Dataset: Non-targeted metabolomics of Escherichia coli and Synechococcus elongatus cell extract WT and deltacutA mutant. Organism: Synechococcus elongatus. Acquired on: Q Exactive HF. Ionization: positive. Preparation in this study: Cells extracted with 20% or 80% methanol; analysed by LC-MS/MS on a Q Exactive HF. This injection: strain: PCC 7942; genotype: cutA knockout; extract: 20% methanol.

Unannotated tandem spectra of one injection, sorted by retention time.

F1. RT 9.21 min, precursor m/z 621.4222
53.956:4 54.911:4 74.097:100 124.890:5 147.186:12 183.162:54 185.159:12 216.785:32 264.131:6 303.340:9 481.800:5

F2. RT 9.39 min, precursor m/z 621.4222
73.944:4 74.097:100 117.874:4 147.185:9 183.162:56 185.159:15 216.778:36 278.078:6 303.339:6 354.981:5 464.894:5

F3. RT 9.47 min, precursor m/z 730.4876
74.097:100 147.185:15 183.162:82 185.158:14 266.859:5 479.742:6 531.299:5

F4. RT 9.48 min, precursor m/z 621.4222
74.097:100 85.978:4 147.186:7 183.162:44 185.160:8 204.987:5 218.173:12 218.200:9 303.340:5 400.709:4

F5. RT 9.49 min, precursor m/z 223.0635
56.965:22 60.013:15 69.071:18 91.058:30 131.002:65 149.012:100 167.023:45 171.014:24 207.033:20 209.011:44 223.062:54

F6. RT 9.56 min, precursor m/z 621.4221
74.097:100 131.836:5 147.186:9 183.162:40 185.159:13 190.161:6 268.761:6 303.338:14 309.878:5 348.319:5

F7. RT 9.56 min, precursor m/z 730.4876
74.097:100 147.186:10 183.090:5 183.162:78 185.159:14 201.997:5 368.030:5

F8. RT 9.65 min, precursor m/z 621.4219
74.097:100 98.955:4 147.186:9 183.162:50 185.160:12 191.003:4 268.211:4 303.306:5 303.343:8 483.381:4

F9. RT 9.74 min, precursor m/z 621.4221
74.097:100 76.926:4 97.969:5 129.932:4 147.186:10 183.162:43 185.159:13 303.336:11

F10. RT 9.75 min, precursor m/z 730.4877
74.097:100 143.169:7 147.185:7 177.848:7 183.162:100 185.159:19 327.084:7

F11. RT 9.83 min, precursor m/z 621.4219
74.097:100 80.912:4 147.185:12 183.162:50 185.159:16 366.049:5

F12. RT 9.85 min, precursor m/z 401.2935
57.070:3 69.064:3 74.097:100 81.924:2 147.185:4 183.162:11 218.183:13 303.333:4

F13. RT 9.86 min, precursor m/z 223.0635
56.965:24 57.071:13 73.047:19 81.071:15 91.058:24 114.144:12 131.002:23 137.933:14 149.012:100 149.023:18 155.063:16 167.022:32 171.014:18 209.011:34 223.064:31

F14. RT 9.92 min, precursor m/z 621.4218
74.097:100 91.114:5 147.139:6 147.185:11 148.115:7 183.162:75 185.159:17 222.174:9 297.760:7 336.973:6 458.076:7 468.190:6

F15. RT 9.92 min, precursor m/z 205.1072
74.097:5 121.101:3 137.008:7 149.012:2 153.003:22 155.019:24 171.014:100 179.055:3 194.030:4 197.066:20

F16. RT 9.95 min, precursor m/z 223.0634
56.965:14 61.069:12 73.047:19 91.058:18 97.048:10 131.001:43 149.012:100 155.019:12 167.022:32 171.014:18 197.066:15 209.011:21 215.864:10 223.064:20

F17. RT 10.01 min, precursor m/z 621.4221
74.097:100 94.115:3 147.185:7 183.162:46 185.159:12 216.775:27 303.339:7

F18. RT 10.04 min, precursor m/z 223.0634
56.966:16 62.910:12 73.047:20 91.058:20 131.002:30 149.012:100 167.022:27 171.014:34 197.066:19 209.012:21 223.064:31

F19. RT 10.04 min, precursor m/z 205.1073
74.097:2 137.008:6 153.003:22 155.019:25 171.014:100 181.071:3 194.030:4 197.066:18

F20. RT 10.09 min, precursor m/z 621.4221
74.097:100 147.185:9 148.866:4 183.162:48 185.159:8 216.773:36 278.220:5 303.320:8 447.085:4 518.091:5

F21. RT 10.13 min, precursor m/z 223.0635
73.047:20 88.916:13 91.058:25 131.002:47 137.082:15 149.012:100 165.801:14 167.023:38 209.011:26

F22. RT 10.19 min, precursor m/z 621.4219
60.069:4 74.097:100 147.185:9 154.802:4 183.162:52 185.159:10 194.924:5 216.895:29 217.019:4 303.333:9

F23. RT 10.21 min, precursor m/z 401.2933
74.097:100 108.846:3 147.185:3 183.163:12 218.175:12 303.336:3

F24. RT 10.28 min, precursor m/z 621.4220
62.020:5 74.097:100 118.972:4 147.185:11 183.162:51 185.160:9 216.876:15 216.902:16 303.327:10

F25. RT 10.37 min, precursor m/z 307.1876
216.770:21 216.795:10 303.333:9 307.188:100

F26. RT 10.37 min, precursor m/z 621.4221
61.026:4 74.097:100 143.917:4 153.866:5 183.162:44 185.159:12 216.887:36 221.271:4 303.319:6 341.030:5 455.130:5

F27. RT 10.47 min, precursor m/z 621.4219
60.020:5 74.097:100 82.072:5 114.145:5 147.186:12 183.162:52 185.159:10 216.898:36 303.298:6 303.334:11 319.680:5 402.868:5 412.358:6

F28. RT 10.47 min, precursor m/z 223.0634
56.965:16 73.047:19 76.959:12 91.058:26 95.085:23 131.001:40 149.012:100 167.022:25 209.011:17 223.064:28

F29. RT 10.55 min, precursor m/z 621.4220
74.097:100 147.185:10 183.162:46 185.160:10 216.782:26 248.058:4 303.307:8 303.341:8 351.070:4 538.237:5

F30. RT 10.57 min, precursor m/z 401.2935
64.979:3 74.097:100 75.883:2 147.185:5 183.163:13 193.152:3 218.220:14 244.009:3 303.321:4 303.364:2 383.318:3

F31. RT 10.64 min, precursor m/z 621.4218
74.097:100 80.023:5 97.067:5 147.186:11 165.840:5 183.162:42 185.158:9 216.880:14 216.907:17 303.328:9 381.429:5

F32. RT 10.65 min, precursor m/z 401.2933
74.097:100 144.145:3 147.185:4 183.162:11 218.221:13

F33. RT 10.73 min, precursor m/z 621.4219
74.097:100 104.977:6 147.186:11 183.162:66 185.160:15 250.224:5 303.312:12 303.345:7 366.155:5 409.126:6 563.408:5

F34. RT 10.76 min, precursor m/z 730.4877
74.097:100 147.185:16 183.162:81 185.159:9 227.267:6 244.739:6 250.176:6 292.226:9 403.132:8

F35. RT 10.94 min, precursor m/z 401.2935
74.097:100 86.996:3 96.894:3 96.933:3 109.012:3 147.185:5 183.162:14 217.762:3 218.201:7 218.226:10 303.324:5 337.136:3

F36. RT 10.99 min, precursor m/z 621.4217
64.002:6 74.097:100 75.104:7 87.053:6 100.859:6 144.980:7 147.186:9 183.162:51 185.159:14 215.233:7 216.763:16 216.790:38 303.328:12 401.725:6 619.492:7

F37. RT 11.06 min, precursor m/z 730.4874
74.097:94 99.935:6 147.186:11 183.162:100 185.159:10 192.979:6 307.135:6 427.493:5

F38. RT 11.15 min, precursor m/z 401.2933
74.097:100 107.125:5 169.180:4 183.162:12 222.887:10 285.139:5 291.162:15 309.173:36 327.183:20 348.003:5

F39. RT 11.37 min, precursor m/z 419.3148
57.070:51 71.086:100 85.102:44 149.023:87 210.147:6 219.994:20 300.810:8

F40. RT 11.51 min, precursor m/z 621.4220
74.097:100 79.871:5 105.997:4 147.186:9 183.162:50 185.159:12 218.989:17
